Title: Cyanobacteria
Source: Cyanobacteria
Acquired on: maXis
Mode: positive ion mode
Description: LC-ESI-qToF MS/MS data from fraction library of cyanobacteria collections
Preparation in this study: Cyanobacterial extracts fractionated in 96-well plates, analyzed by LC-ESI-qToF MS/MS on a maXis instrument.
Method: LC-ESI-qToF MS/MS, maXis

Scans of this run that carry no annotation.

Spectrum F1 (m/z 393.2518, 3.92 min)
(179.103,23%)
(191.066,94%)
(193.122,26%)
(194.133,32%)
(222.163,33%)
(235.126,64%)
(247.124,32%)
(249.144,100%)
(250.151,94%)
(289.177,29%)
(290.174,26%)
(303.117,27%)
(319.188,29%)
(345.172,33%)
(347.183,41%)
(348.186,35%)
(375.210,24%)
(391.212,33%)

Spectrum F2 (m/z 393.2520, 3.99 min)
(137.057,12%)
(149.021,13%)
(151.038,12%)
(167.033,15%)
(191.067,16%)
(194.127,14%)
(206.134,13%)
(207.099,19%)
(222.154,24%)
(235.128,13%)
(249.144,42%)
(250.152,100%)
(251.152,16%)
(267.154,12%)
(303.118,37%)
(347.180,34%)
(375.212,17%)
(391.210,12%)

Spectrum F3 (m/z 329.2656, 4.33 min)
(105.033,18%)
(107.047,4%)
(131.082,6%)
(149.005,4%)
(149.058,100%)
(150.059,6%)
(160.988,5%)
(163.029,5%)
(170.911,4%)
(187.006,5%)
(189.165,4%)
(193.112,5%)
(197.013,6%)
(199.066,4%)
(201.160,4%)
(204.975,4%)
(249.039,5%)
(327.147,5%)

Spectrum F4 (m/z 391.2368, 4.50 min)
(130.034,28%)
(135.040,29%)
(149.022,100%)
(195.933,28%)
(210.118,35%)
(235.138,34%)
(262.149,44%)
(279.154,57%)
(306.154,29%)
(309.126,29%)
(309.182,28%)
(346.963,28%)
(347.129,29%)
(347.162,29%)
(348.220,30%)
(350.139,44%)
(355.185,30%)
(373.201,31%)

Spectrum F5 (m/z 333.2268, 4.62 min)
(93.071,26%)
(105.029,23%)
(133.104,28%)
(135.086,23%)
(143.084,23%)
(146.097,22%)
(149.132,23%)
(171.116,23%)
(177.130,23%)
(178.090,22%)
(261.150,25%)
(289.081,26%)
(289.175,25%)
(292.934,31%)
(301.218,24%)
(331.125,27%)
(331.189,100%)
(331.224,32%)

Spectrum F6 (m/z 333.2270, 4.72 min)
(95.086,16%)
(116.056,16%)
(121.101,15%)
(147.073,17%)
(147.926,18%)
(163.146,13%)
(214.912,16%)
(219.130,14%)
(237.089,14%)
(247.172,14%)
(252.127,15%)
(256.992,20%)
(257.151,17%)
(272.182,14%)
(275.040,15%)
(287.246,18%)
(290.832,13%)
(331.184,100%)

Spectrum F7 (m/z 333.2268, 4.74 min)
(153.050,17%)
(154.979,14%)
(167.919,16%)
(169.097,17%)
(187.167,15%)
(196.898,18%)
(208.914,15%)
(215.039,16%)
(218.977,15%)
(227.183,16%)
(250.960,17%)
(257.148,19%)
(263.170,15%)
(269.226,16%)
(292.917,22%)
(315.309,14%)
(331.184,100%)
(331.232,15%)

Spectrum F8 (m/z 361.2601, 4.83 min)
(121.106,67%)
(125.060,31%)
(141.013,36%)
(158.961,34%)
(168.094,33%)
(175.112,31%)
(185.100,31%)
(220.106,35%)
(249.106,35%)
(263.167,34%)
(279.081,30%)
(286.147,33%)
(291.199,33%)
(303.186,33%)
(317.099,31%)
(323.167,33%)
(331.180,33%)
(359.221,100%)

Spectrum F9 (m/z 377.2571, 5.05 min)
(174.933,11%)
(179.100,19%)
(180.119,14%)
(184.075,14%)
(216.111,11%)
(232.144,13%)
(234.157,12%)
(271.090,12%)
(290.198,12%)
(321.045,14%)
(331.189,100%)
(332.188,18%)
(333.196,11%)
(342.209,17%)
(342.240,12%)
(360.228,18%)
(375.214,33%)
(375.253,15%)

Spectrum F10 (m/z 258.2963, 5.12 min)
(91.056,43%)
(107.094,50%)
(111.119,47%)
(147.114,43%)
(168.978,43%)
(184.924,43%)
(190.915,50%)
(194.149,42%)
(214.912,50%)
(215.973,48%)
(216.117,50%)
(217.078,50%)
(229.212,92%)
(240.265,45%)
(247.234,52%)
(255.202,52%)
(256.262,77%)
(256.298,100%)

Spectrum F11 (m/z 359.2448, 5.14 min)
(128.060,39%)
(145.060,41%)
(152.952,50%)
(157.105,38%)
(173.135,46%)
(185.098,45%)
(199.111,40%)
(199.994,38%)
(207.031,41%)
(210.199,47%)
(247.122,39%)
(254.167,41%)
(271.136,42%)
(275.160,100%)
(280.067,50%)
(295.022,39%)
(296.083,39%)
(357.144,61%)

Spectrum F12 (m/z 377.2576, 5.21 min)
(133.061,19%)
(180.114,15%)
(193.120,17%)
(194.088,13%)
(194.125,20%)
(247.166,31%)
(259.174,12%)
(262.190,12%)
(263.161,46%)
(275.160,40%)
(288.166,15%)
(289.177,29%)
(290.183,100%)
(331.190,46%)
(332.188,26%)
(359.215,45%)
(360.224,38%)
(375.216,17%)

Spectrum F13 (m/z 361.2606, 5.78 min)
(103.058,11%)
(105.032,36%)
(106.039,13%)
(116.866,11%)
(137.094,13%)
(160.990,11%)
(163.074,100%)
(164.108,11%)
(226.948,16%)
(269.108,11%)
(273.090,10%)
(279.135,13%)
(281.183,11%)
(282.908,13%)
(301.105,16%)
(315.143,17%)
(320.101,15%)
(329.715,10%)

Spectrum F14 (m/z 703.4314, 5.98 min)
(243.093,4%)
(339.156,4%)
(357.127,4%)
(359.213,4%)
(361.234,58%)
(362.234,17%)
(365.135,100%)
(365.205,5%)
(366.139,15%)
(367.142,7%)
(368.128,3%)
(369.238,4%)
(395.022,4%)
(430.916,5%)
(507.155,4%)
(573.271,4%)
(622.721,4%)
(655.751,4%)

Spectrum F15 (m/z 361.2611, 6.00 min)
(142.998,67%)
(148.188,69%)
(158.962,89%)
(163.073,97%)
(164.009,73%)
(171.036,73%)
(175.046,67%)
(250.077,83%)
(263.163,95%)
(265.146,75%)
(276.203,75%)
(286.304,67%)
(293.206,69%)
(293.943,71%)
(302.051,71%)
(313.992,79%)
(329.193,73%)
(359.244,100%)

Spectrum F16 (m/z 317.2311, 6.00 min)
(149.053,25%)
(162.971,36%)
(190.042,30%)
(212.934,27%)
(226.177,22%)
(243.984,24%)
(251.089,29%)
(256.922,27%)
(264.191,22%)
(269.327,29%)
(274.918,27%)
(278.155,23%)
(288.925,24%)
(315.226,100%)

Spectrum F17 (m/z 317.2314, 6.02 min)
(125.093,27%)
(133.090,27%)
(149.057,42%)
(162.971,31%)
(167.087,31%)
(173.137,33%)
(229.867,30%)
(232.930,28%)
(233.183,31%)
(241.136,27%)
(275.017,28%)
(279.085,35%)
(283.109,30%)
(296.905,30%)
(297.265,44%)
(315.225,100%)
(315.254,56%)

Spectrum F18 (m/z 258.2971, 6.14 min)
(89.915,34%)
(98.971,27%)
(113.134,36%)
(173.997,29%)
(178.946,34%)
(179.959,32%)
(181.965,28%)
(187.161,30%)
(197.022,26%)
(197.975,27%)
(202.991,26%)
(217.087,33%)
(222.003,29%)
(223.167,26%)
(229.219,26%)
(239.153,26%)
(242.098,41%)
(256.299,100%)

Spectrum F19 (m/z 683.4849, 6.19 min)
(127.006,48%)
(195.070,40%)
(244.152,61%)
(275.033,54%)
(279.155,47%)
(343.141,42%)
(343.218,39%)
(346.214,44%)
(361.236,100%)
(366.206,42%)
(435.219,40%)
(454.675,51%)
(462.680,45%)
(520.998,44%)
(598.317,45%)
(669.259,41%)
(671.367,43%)
(681.413,67%)

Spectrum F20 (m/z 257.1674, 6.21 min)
(104.935,27%)
(123.111,22%)
(154.131,28%)
(161.094,23%)
(176.857,31%)
(178.167,100%)
(179.173,23%)
(196.179,34%)
(197.021,25%)
(197.063,23%)
(197.175,24%)
(213.068,23%)
(214.186,45%)
(219.089,35%)
(229.215,39%)
(239.150,29%)
(251.127,23%)
(255.234,26%)

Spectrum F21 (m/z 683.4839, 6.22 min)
(191.141,59%)
(223.003,48%)
(261.085,51%)
(265.104,53%)
(337.234,49%)
(345.160,54%)
(350.248,48%)
(360.221,50%)
(364.168,48%)
(380.200,55%)
(430.065,52%)
(435.223,48%)
(471.290,48%)
(488.334,59%)
(641.373,54%)
(679.482,68%)
(680.478,63%)
(681.377,100%)

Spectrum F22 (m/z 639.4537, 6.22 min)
(186.076,44%)
(218.085,43%)
(257.155,83%)
(271.159,50%)
(289.179,44%)
(291.233,47%)
(303.146,55%)
(328.130,43%)
(348.982,46%)
(350.191,41%)
(361.230,100%)
(425.217,52%)
(436.182,53%)
(505.265,42%)
(526.985,47%)
(553.288,54%)
(591.259,46%)
(636.508,49%)

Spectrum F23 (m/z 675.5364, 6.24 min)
(163.039,6%)
(251.131,100%)
(252.136,17%)
(269.140,36%)
(270.141,9%)
(287.152,9%)
(359.213,11%)
(360.217,14%)
(361.226,14%)
(362.233,7%)
(463.307,57%)
(463.819,8%)
(464.317,15%)
(465.316,21%)
(481.316,29%)
(482.323,13%)
(483.324,10%)
(499.324,7%)

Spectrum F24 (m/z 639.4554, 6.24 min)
(133.099,51%)
(214.118,52%)
(257.148,100%)
(258.154,58%)
(269.147,78%)
(300.130,62%)
(320.108,83%)
(350.210,63%)
(362.207,58%)
(362.252,64%)
(387.170,52%)
(398.141,58%)
(419.186,52%)
(445.068,53%)
(491.311,75%)
(553.300,53%)
(554.312,58%)
(555.278,54%)

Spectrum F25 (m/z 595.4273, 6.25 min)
(251.136,24%)
(257.142,37%)
(259.070,26%)
(279.154,23%)
(345.104,22%)
(359.214,31%)
(361.236,100%)
(362.238,61%)
(363.128,23%)
(363.248,59%)
(381.198,22%)
(429.202,23%)
(469.244,23%)
(482.262,22%)
(519.314,24%)
(553.262,23%)
(588.596,24%)
(593.376,23%)

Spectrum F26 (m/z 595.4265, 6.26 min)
(112.048,23%)
(227.126,23%)
(251.076,26%)
(251.133,23%)
(257.139,33%)
(270.278,22%)
(288.164,23%)
(319.087,22%)
(342.204,27%)
(361.233,100%)
(362.233,33%)
(363.246,24%)
(364.244,25%)
(381.193,30%)
(391.092,23%)
(509.273,28%)
(553.276,28%)
(593.376,29%)

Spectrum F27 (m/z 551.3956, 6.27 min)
(155.036,34%)
(195.168,34%)
(251.128,100%)
(252.135,36%)
(257.145,34%)
(269.142,83%)
(287.151,74%)
(312.196,36%)
(312.709,35%)
(332.242,34%)
(338.246,79%)
(338.746,61%)
(347.242,55%)
(347.741,34%)
(356.242,34%)
(463.311,88%)
(506.160,39%)
(507.155,34%)

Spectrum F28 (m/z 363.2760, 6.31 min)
(158.959,28%)
(183.140,31%)
(190.094,25%)
(227.958,29%)
(230.930,30%)
(242.926,33%)
(247.122,34%)
(277.933,30%)
(286.304,55%)
(291.182,29%)
(297.173,26%)
(303.221,27%)
(318.249,28%)
(326.198,30%)
(341.234,32%)
(346.100,30%)
(361.151,30%)
(361.231,100%)

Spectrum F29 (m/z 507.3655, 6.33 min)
(46.913,74%)
(142.062,85%)
(155.069,80%)
(171.063,91%)
(214.136,100%)
(223.134,72%)
(260.115,85%)
(293.178,83%)
(306.968,100%)
(323.880,81%)
(361.201,91%)
(379.437,74%)
(381.214,74%)
(421.219,85%)
(425.829,87%)
(430.222,87%)
(432.177,89%)
(484.354,89%)

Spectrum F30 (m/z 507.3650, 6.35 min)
(135.049,61%)
(158.964,47%)
(215.086,49%)
(226.947,47%)
(259.115,52%)
(323.056,60%)
(332.213,60%)
(353.110,54%)
(365.194,69%)
(381.185,100%)
(420.168,54%)
(423.839,66%)
(437.747,51%)
(442.188,54%)
(465.256,59%)
(468.133,53%)
(476.093,57%)
(479.243,72%)

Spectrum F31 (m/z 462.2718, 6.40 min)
(127.042,100%)
(133.983,69%)
(135.056,72%)
(149.098,73%)
(152.111,96%)
(157.063,73%)
(168.903,64%)
(192.094,88%)
(221.043,75%)
(292.052,70%)
(363.212,64%)
(373.254,66%)
(377.176,64%)
(385.852,61%)
(403.165,69%)
(419.809,78%)
(430.049,67%)
(460.252,63%)

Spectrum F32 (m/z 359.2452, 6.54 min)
(127.074,67%)
(146.981,87%)
(172.058,73%)
(179.143,96%)
(217.078,88%)
(229.080,52%)
(230.087,94%)
(234.163,67%)
(264.991,77%)
(288.924,88%)
(299.297,79%)
(302.861,87%)
(306.139,90%)
(332.184,77%)
(334.881,100%)
(357.139,90%)
(357.232,81%)
(357.290,81%)

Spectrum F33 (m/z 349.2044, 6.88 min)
(132.982,34%)
(154.083,46%)
(163.108,34%)
(216.929,32%)
(221.143,36%)
(249.140,32%)
(252.911,44%)
(278.895,37%)
(279.923,43%)
(302.891,54%)
(303.123,36%)
(305.216,38%)
(309.231,40%)
(311.925,39%)
(328.140,35%)
(347.128,65%)
(347.188,40%)
(347.253,100%)

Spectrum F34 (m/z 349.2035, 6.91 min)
(156.887,25%)
(173.905,26%)
(175.043,26%)
(214.109,25%)
(214.910,20%)
(235.131,27%)
(243.921,29%)
(261.141,34%)
(292.188,20%)
(300.918,31%)
(307.260,20%)
(308.123,22%)
(309.206,29%)
(319.126,20%)
(347.144,20%)
(347.214,22%)
(347.255,100%)

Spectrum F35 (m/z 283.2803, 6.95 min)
(98.971,42%)
(147.111,37%)
(149.097,40%)
(169.122,36%)
(177.032,44%)
(204.109,52%)
(205.194,32%)
(221.007,47%)
(225.112,37%)
(229.107,39%)
(229.209,39%)
(233.187,38%)
(237.226,34%)
(238.872,35%)
(251.202,37%)
(257.244,99%)
(268.297,100%)
(281.216,35%)

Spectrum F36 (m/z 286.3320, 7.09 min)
(111.949,11%)
(126.061,9%)
(146.113,11%)
(201.001,11%)
(220.937,20%)
(227.924,10%)
(229.926,11%)
(232.274,10%)
(243.934,10%)
(247.017,10%)
(247.888,10%)
(257.243,24%)
(257.310,11%)
(260.920,10%)
(268.299,16%)
(272.336,11%)
(281.974,10%)
(284.327,100%)

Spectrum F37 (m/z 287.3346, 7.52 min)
(167.140,45%)
(193.926,52%)
(218.914,42%)
(229.212,40%)
(251.135,41%)
(257.246,51%)
(262.943,50%)
(268.296,41%)
(269.303,100%)
(285.198,41%)

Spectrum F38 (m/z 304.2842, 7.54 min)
(147.116,71%)
(149.022,68%)
(179.068,83%)
(215.103,57%)
(240.206,73%)
(250.180,65%)
(253.145,86%)
(302.130,70%)
(302.169,100%)

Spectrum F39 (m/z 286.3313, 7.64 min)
(105.065,33%)
(109.070,35%)
(111.116,43%)
(144.097,30%)
(161.095,34%)
(172.114,34%)
(201.832,52%)
(220.934,33%)
(245.075,32%)
(248.188,36%)
(255.039,31%)
(257.247,32%)
(259.254,30%)
(267.160,68%)
(275.250,37%)
(281.192,29%)
(284.234,30%)
(284.328,100%)

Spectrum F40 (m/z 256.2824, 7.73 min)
(102.092,100%)
(114.088,77%)
(137.136,80%)
(172.166,89%)
(177.000,64%)
(179.964,64%)
(192.888,79%)
(202.993,86%)
(204.988,68%)
(214.213,71%)
(217.119,64%)
(234.933,70%)
(239.035,64%)
(239.152,86%)
(254.194,75%)

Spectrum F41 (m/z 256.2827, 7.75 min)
(103.098,60%)
(111.079,72%)
(124.973,54%)
(144.062,53%)
(147.957,63%)
(153.126,65%)
(166.899,51%)
(169.156,56%)
(176.193,100%)
(178.167,62%)
(178.989,69%)
(188.915,63%)
(189.778,60%)
(233.921,91%)
(240.073,72%)
(240.271,54%)
(246.155,57%)

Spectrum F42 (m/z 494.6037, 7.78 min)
(106.018,54%)
(149.092,53%)
(164.039,48%)
(231.102,46%)
(239.041,47%)
(242.289,48%)
(269.905,48%)
(270.209,53%)
(275.095,49%)
(288.919,100%)
(292.915,57%)
(336.816,46%)
(401.160,47%)
(415.269,63%)
(418.896,47%)
(471.262,52%)
(491.363,48%)
(492.303,62%)

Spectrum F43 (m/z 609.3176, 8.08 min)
(214.141,70%)
(404.840,58%)
(459.222,65%)
(477.231,81%)
(486.191,57%)
(486.260,57%)
(487.224,57%)
(499.861,66%)
(503.249,93%)
(518.248,64%)
(526.257,58%)
(530.278,59%)
(531.240,63%)
(550.265,100%)
(559.225,83%)
(563.257,74%)
(591.270,83%)
(592.317,57%)

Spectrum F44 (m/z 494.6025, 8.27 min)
(107.967,46%)
(167.074,33%)
(173.080,47%)
(226.141,39%)
(229.086,33%)
(270.316,29%)
(283.174,38%)
(288.919,100%)
(341.049,33%)
(419.222,32%)
(449.272,30%)
(451.003,39%)
(458.767,32%)
(463.283,32%)
(488.224,51%)
(489.566,37%)
(492.292,26%)
(492.405,37%)

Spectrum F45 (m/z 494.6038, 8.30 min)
(140.070,46%)
(195.090,40%)
(226.954,87%)
(250.103,47%)
(267.049,44%)
(270.313,41%)
(288.919,100%)
(293.090,48%)
(350.888,43%)
(358.331,41%)
(362.933,45%)
(409.197,41%)
(424.790,43%)
(426.899,47%)
(447.287,44%)
(453.221,50%)
(492.225,44%)
(492.433,62%)

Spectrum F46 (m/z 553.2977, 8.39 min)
(207.071,45%)
(220.930,46%)
(235.132,53%)
(275.165,55%)
(277.073,48%)
(288.066,49%)
(305.147,51%)
(349.804,45%)
(352.908,45%)
(419.205,49%)
(438.838,48%)
(469.119,46%)
(470.991,45%)
(472.258,48%)
(491.347,46%)
(550.639,82%)
(551.354,100%)
(551.429,59%)

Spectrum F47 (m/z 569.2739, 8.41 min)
(149.065,58%)
(158.970,62%)
(166.090,69%)
(178.039,73%)
(226.948,100%)
(227.087,72%)
(245.912,56%)
(294.942,70%)
(301.863,62%)
(313.286,81%)
(335.190,55%)
(339.227,52%)
(384.121,70%)
(430.915,67%)
(484.221,69%)
(498.803,66%)
(509.154,67%)
(525.121,64%)

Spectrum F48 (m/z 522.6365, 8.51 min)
(133.086,51%)
(142.003,45%)
(154.910,48%)
(217.193,64%)
(226.955,100%)
(288.925,69%)
(323.045,47%)
(330.850,47%)
(388.880,50%)
(411.257,43%)
(420.286,45%)
(427.822,42%)
(437.289,42%)
(439.205,55%)
(460.302,56%)
(484.121,58%)
(514.392,45%)
(518.943,50%)

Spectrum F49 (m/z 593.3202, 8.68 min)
(235.125,21%)
(242.925,24%)
(242.968,21%)
(283.141,21%)
(351.671,21%)
(375.225,26%)
(432.230,21%)
(433.181,23%)
(460.229,45%)
(461.231,50%)
(505.227,41%)
(518.230,21%)
(533.253,100%)
(534.254,40%)
(535.253,26%)
(536.275,26%)
(554.887,25%)
(576.327,21%)

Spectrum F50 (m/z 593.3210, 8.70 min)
(220.936,19%)
(252.876,20%)
(307.121,16%)
(313.279,16%)
(431.179,27%)
(446.204,21%)
(461.231,33%)
(473.287,17%)
(476.267,16%)
(487.243,16%)
(505.218,25%)
(519.235,16%)
(524.825,22%)
(533.254,100%)
(534.259,72%)
(549.211,18%)
(561.245,16%)
(572.336,17%)

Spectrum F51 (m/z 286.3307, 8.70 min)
(123.118,83%)
(215.074,100%)
(226.895,77%)
(259.806,96%)
(268.294,83%)
(273.826,89%)
(284.298,72%)
(284.338,72%)

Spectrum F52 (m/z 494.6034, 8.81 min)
(123.124,67%)
(185.127,60%)
(194.004,60%)
(235.128,73%)
(239.094,73%)
(242.275,78%)
(270.314,76%)
(276.914,60%)
(288.921,62%)
(382.022,84%)
(406.275,79%)
(411.272,62%)
(427.246,86%)
(431.808,100%)
(467.757,67%)
(469.799,68%)
(478.318,67%)
(491.801,62%)

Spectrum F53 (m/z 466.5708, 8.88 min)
(129.997,62%)
(204.931,41%)
(215.979,46%)
(242.282,100%)
(243.291,43%)
(286.857,46%)
(327.942,42%)
(416.283,42%)
(427.335,41%)
(441.141,45%)
(449.832,42%)
(461.288,48%)
(462.134,38%)
(463.140,37%)
(463.297,73%)
(463.783,45%)
(464.288,55%)
(464.426,46%)

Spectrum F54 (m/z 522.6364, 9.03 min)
(133.085,84%)
(158.962,67%)
(162.996,78%)
(178.962,88%)
(221.137,90%)
(236.133,71%)
(237.106,78%)
(270.320,82%)
(373.211,78%)
(385.835,100%)
(393.302,88%)
(437.495,82%)
(453.863,84%)
(480.522,92%)
(499.291,84%)
(519.331,78%)

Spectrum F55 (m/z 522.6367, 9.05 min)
(122.053,68%)
(157.002,93%)
(184.899,76%)
(207.925,75%)
(254.144,100%)
(270.318,59%)
(320.859,61%)
(375.245,66%)
(384.203,83%)
(386.864,61%)
(407.812,78%)
(453.177,61%)
(454.071,76%)
(457.841,64%)
(471.967,97%)
(485.329,64%)
(520.339,81%)
(520.588,64%)

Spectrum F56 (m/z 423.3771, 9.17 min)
(158.965,100%)
(182.894,52%)
(220.930,94%)
(226.964,42%)
(288.926,84%)
(295.191,51%)
(309.122,56%)
(321.083,49%)
(327.228,51%)
(354.943,47%)
(363.312,54%)
(367.260,44%)
(385.237,43%)
(403.283,49%)
(420.284,52%)
(421.202,57%)

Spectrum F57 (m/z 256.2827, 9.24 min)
(56.924,56%)
(99.098,55%)
(138.156,85%)
(175.033,62%)
(176.161,88%)
(186.916,68%)
(203.984,58%)
(205.020,74%)
(208.198,100%)
(213.134,59%)
(216.887,68%)
(217.894,65%)
(219.129,61%)
(227.123,59%)
(231.911,59%)
(239.260,56%)
(252.247,74%)
(253.712,80%)

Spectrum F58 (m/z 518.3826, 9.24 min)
(224.873,49%)
(225.055,47%)
(243.943,51%)
(270.313,100%)
(276.082,42%)
(302.212,58%)
(325.816,58%)
(329.140,56%)
(335.197,55%)
(362.930,85%)
(389.130,55%)
(408.902,59%)
(437.179,51%)
(454.292,46%)
(515.349,95%)
(515.556,49%)
(516.351,38%)
(516.385,77%)

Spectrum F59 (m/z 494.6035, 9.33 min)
(175.936,56%)
(226.948,100%)
(229.082,48%)
(229.128,46%)
(242.284,87%)
(253.141,55%)
(254.051,57%)
(270.309,49%)
(280.171,63%)
(288.918,86%)
(379.958,46%)
(385.232,52%)
(407.196,48%)
(413.372,50%)
(415.017,50%)
(485.858,51%)
(488.547,61%)
(492.546,52%)

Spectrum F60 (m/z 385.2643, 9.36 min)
(102.998,56%)
(160.127,56%)
(181.049,62%)
(217.127,60%)
(230.923,62%)
(256.270,71%)
(261.216,62%)
(306.949,54%)
(315.236,63%)
(337.265,54%)
(342.099,53%)
(345.280,54%)
(350.212,53%)
(354.231,60%)
(371.228,62%)
(381.287,73%)
(383.170,100%)
(383.457,60%)
